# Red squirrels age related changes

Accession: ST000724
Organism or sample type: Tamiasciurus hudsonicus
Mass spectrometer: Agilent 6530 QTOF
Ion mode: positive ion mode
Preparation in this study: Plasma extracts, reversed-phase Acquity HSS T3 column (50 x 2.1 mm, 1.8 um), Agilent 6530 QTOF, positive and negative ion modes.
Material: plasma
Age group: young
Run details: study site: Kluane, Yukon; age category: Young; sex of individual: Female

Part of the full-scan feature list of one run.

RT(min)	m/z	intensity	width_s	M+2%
17.10	245.175	1.7e4	6	6
17.10	329.129	8.2e3	5	-
17.10	327.196	7.5e3	4	-
17.10	162.578	5.9e3	5	-
17.10	142.063	5.0e3	7	-
17.11	437.217	3.3e3	5	-
17.12	235.133	8.4e3	5	-
17.12	289.143	7.0e3	6	-
17.13	287.222	8.7e3	5	-
17.14	299.201	4.5e3	6	-
17.14	225.151	3.6e3	5	-
17.14	167.143	3.2e3	4	-
17.15	185.153	5.1e3	6	-
17.16	233.152	7.1e3	5	-
17.17	257.173	3.5e3	4	-
17.17	223.167	8.6e3	5	-
17.17	201.185	5.7e3	5	-
17.17	347.222	3.7e3	5	-
17.18	369.203	4.0e3	7	-
17.19	274.274	1.2e4	5	-
17.21	185.103	3.7e3	10	-
17.21	259.096	3.3e3	3	-
17.22	158.998	1.2e4	375	-
17.22	195.138	3.4e3	5	-
17.23	239.162	8.3e3	5	-
17.23	341.174	3.1e3	7	-
17.24	267.195	1.3e4	4	-
17.24	249.185	1.1e4	5	-
17.24	285.207	9.2e3	5	-
17.24	199.169	5.9e3	5	-
17.24	341.168	3.5e3	5	-
17.25	142.966	5.5e3	132	-
17.26	259.173	5.8e3	6	-
17.26	413.087	4.3e3	12	-
17.27	309.169	1.5e4	4	-
17.27	443.236	5.2e3	5	-
17.27	207.135	3.8e3	6	-
17.27	287.190	3.7e3	4	-
17.27	359.218	3.6e3	7	-
17.28	207.137	3.3e3	5	-
